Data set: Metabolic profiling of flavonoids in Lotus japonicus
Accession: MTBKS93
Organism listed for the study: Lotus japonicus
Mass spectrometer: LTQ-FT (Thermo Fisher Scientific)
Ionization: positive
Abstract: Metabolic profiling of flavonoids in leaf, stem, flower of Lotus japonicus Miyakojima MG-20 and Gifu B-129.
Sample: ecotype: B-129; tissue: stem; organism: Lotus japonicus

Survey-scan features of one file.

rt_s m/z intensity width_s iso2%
2308 667.2968 9.6e3 11 -
2308 405.2077 9.0e3 62 -
2309 1118.7208 1.0e4 45 -
2309 562.3411 9.6e3 48 -
2309 311.9946 8.3e3 14 -
2310 235.1803 2.5e4 20 -
2310 309.9975 2.0e4 17 -
2310 1251.4878 1.1e4 16 -
2313 376.0379 3.6e4 11 -
2314 480.1129 8.2e3 5 -
2314 833.2469 8.1e3 7 -
2315 793.2542 1.7e4 9 -
2315 828.2911 1.5e4 9 -
2316 271.1878 2.9e4 23 -
2316 318.0682 9.5e3 6 -
2317 240.0605 1.1e4 5 -
2318 501.0915 2.2e4 14 -
2318 1265.5035 1.2e4 13 -
2318 517.0741 1.1e4 11 -
2318 300.0627 8.8e3 8 -
2319 737.1470 3.7e4 8 -
2319 1011.1476 3.3e4 8 20
2319 506.0777 1.0e4 6 -
2320 1019.1422 3.0e4 8 42
2320 498.0917 2.8e4 9 -
2320 489.6062 2.6e4 10 -
2320 974.2551 2.3e4 8 12
2320 976.2013 1.5e4 6 -
2320 489.5998 1.2e4 9 -
2320 1023.1378 1.1e4 8 -
2321 309.9975 1.9e4 7 -
2321 884.2808 1.6e4 9 -
2321 317.0616 1.1e4 10 -
2322 1087.3906 2.1e4 10 -
2322 250.5503 1.1e4 14 -
2323 652.2809 1.2e4 11 -
2324 657.2364 2.4e4 10 -
2324 459.2224 2.0e4 11 -
2325 506.1292 2.9e4 11 -
2325 821.0897 1.9e4 7 55
2326 813.0954 1.6e4 6 -
2326 897.2412 8.2e3 7 -
2327 875.2598 3.1e4 8 -
2327 685.1971 1.9e4 7 -
2327 890.2682 1.5e4 6 -
2327 510.2234 1.0e4 10 -
2327 539.0947 1.0e4 6 -
2327 1077.1815 8.5e3 4 -
2328 850.2760 2.8e4 9 -
2328 721.2164 2.1e4 8 -
2328 333.6460 2.1e4 8 -
2328 1107.2941 1.2e4 10 -
2328 222.4344 1.1e4 6 -
2328 729.2752 1.1e4 6 -
2328 222.4328 8.5e3 7 -
2329 594.2181 1.4e4 6 -
2329 631.1992 1.2e4 5 -
2329 344.6402 1.2e4 9 -
2330 308.0005 2.6e4 27 76
2330 729.2105 2.3e4 10 53
2330 311.9946 9.4e3 23 -
2330 579.2073 8.4e3 9 -
2331 705.2518 1.1e4 7 -
2331 633.1840 9.3e3 7 -
2332 559.1695 1.6e4 5 -
2332 605.0879 1.1e4 18 -
2333 1114.0130 1.2e4 14 -
2334 440.0682 3.0e4 16 -
2334 895.1002 2.4e4 14 -
2334 941.1790 1.5e4 13 -
2335 1235.3776 3.1e4 10 27
2335 925.2068 2.4e4 13 -
2335 1166.3336 2.1e4 8 26
2335 311.1275 1.6e4 5 -
2335 603.1364 1.6e4 12 -
2335 578.1503 1.2e4 15 -
2335 869.2491 1.2e4 8 -
2335 523.1598 1.2e4 11 -
2335 314.5895 1.0e4 12 -
2335 208.0776 1.0e4 10 -
2335 1171.2892 9.4e3 5 -
2335 600.0741 9.0e3 15 -
2336 312.1146 3.6e4 11 -
2336 720.1263 3.4e4 11 -
2336 294.5936 3.3e4 10 -
2336 615.0431 3.3e4 15 -
2336 583.1056 3.0e4 15 -
2336 743.1653 3.0e4 11 -
2336 1230.4223 2.9e4 9 27
2336 312.1120 1.6e4 12 -
2336 314.5941 1.6e4 8 -
2336 384.0055 1.6e4 19 -
2336 1149.3068 1.4e4 9 -
2336 886.2763 1.2e4 9 -
2336 279.5909 1.2e4 10 -
2336 304.6421 9.2e3 14 -
2337 541.1703 2.2e4 11 -
2337 314.5924 2.1e4 12 -
2337 623.0372 1.5e4 14 -
2337 580.0853 1.1e4 14 -
2337 1113.5112 1.1e4 12 -
2337 942.1820 1.0e4 10 -
2337 896.1043 8.9e3 14 -
2337 235.1803 2.7e4 25 -
2337 645.1578 2.5e4 13 -
2338 611.2872 1.3e4 51 -
2338 885.1458 1.3e4 16 -
2338 861.1789 1.2e4 7 -
2338 853.1844 1.2e4 7 -
2338 1159.1862 1.2e4 16 -
2338 894.0922 1.1e4 15 -
2338 1147.3835 9.2e3 11 -
2338 625.0341 8.4e3 14 75
2339 599.0706 2.7e4 18 -
2339 616.0463 9.2e3 14 -
2340 386.0025 8.3e3 20 -
2341 249.2059 2.0e4 31 -
2341 271.1878 1.9e4 7 -
2341 463.1379 1.2e4 13 -
2342 395.1986 8.3e3 5 -
2343 875.2574 1.7e4 8 -
2343 1142.4784 1.3e4 47 -
2343 626.1749 9.9e3 8 -
2344 675.2466 2.0e4 9 -
2344 715.1933 1.4e4 10 -
2345 767.4184 2.5e4 8 -
2345 998.4365 1.3e4 24 -
2345 626.2439 1.0e4 14 -
2345 631.1993 9.4e3 12 -
2346 609.2175 1.2e4 12 -
2346 395.1984 1.1e4 10 -
2347 235.1804 2.6e4 13 -
2347 271.1878 2.4e4 23 -
2347 657.2362 2.2e4 10 -
2348 487.0754 1.1e4 7 -
2349 308.0005 2.1e4 20 -
2349 396.2073 1.4e4 15 -
2349 707.1992 1.3e4 12 -
2349 233.0523 9.0e3 8 -
2349 1012.4522 8.7e3 15 -
2350 971.2850 1.4e4 6 -
2350 1073.3744 9.8e3 6 -
2350 783.1074 8.7e3 12 -
2351 475.5906 1.6e4 8 -
2351 857.3479 1.5e4 7 -
2351 243.5421 8.5e3 10 -
2351 991.1111 8.2e3 7 49
2352 807.0739 2.0e4 11 47
2352 1247.2016 1.4e4 9 -
2352 767.1425 1.4e4 8 -
2352 667.2789 1.0e4 5 -
2352 983.1159 8.9e3 10 -
2353 799.0798 2.1e4 9 -
2353 487.0765 1.9e4 9 -
2353 243.5430 8.6e3 10 -
2354 1063.1648 2.2e4 9 -
2355 929.3652 1.5e4 9 -
2355 551.1030 1.1e4 10 -
2356 880.1316 3.4e4 16 -
2356 333.6460 1.1e4 10 -
2356 376.0113 1.0e4 12 -
2356 379.0384 8.4e3 66 -
2357 333.6490 2.3e4 10 -
2357 333.0562 9.8e3 11 -
2357 635.2708 9.1e3 10 -
2358 540.6121 1.6e4 18 -
2358 334.1507 8.3e3 9 -
2359 989.4938 2.2e4 8 -
2359 504.2338 1.8e4 9 -
2359 485.1991 1.3e4 10 -
2359 304.6406 1.3e4 50 -
2359 427.1022 1.3e4 7 -
2359 863.1507 9.2e3 13 -
2360 615.0430 3.5e4 15 -
2360 720.1262 3.3e4 10 -
2360 895.1003 2.8e4 11 -
2360 623.0371 2.4e4 11 56
2360 858.2081 1.7e4 13 -
2360 303.0473 1.6e4 10 -
2360 298.0920 1.3e4 15 -
2360 885.1451 8.6e3 14 -
2360 290.0500 8.1e3 13 -
2361 440.0682 2.3e4 14 -
2361 309.9975 2.3e4 24 -
2361 304.6420 9.5e3 20 -
2361 605.0879 9.4e3 16 -
2362 308.0003 2.3e4 5 -
2362 384.0055 1.5e4 17 -
2362 386.0025 1.2e4 14 -
2362 376.0112 1.1e4 6 -
2362 851.2207 1.1e4 9 -
2362 871.3631 8.2e3 6 -
2363 417.0378 1.4e4 19 -
2363 863.1640 8.6e3 13 -
2364 846.2655 2.4e4 9 -
2364 841.3496 1.7e4 8 -
2364 729.2749 1.6e4 11 -
2364 881.1348 1.1e4 16 -
2364 769.2674 1.0e4 9 -
2365 435.0921 2.3e4 9 -
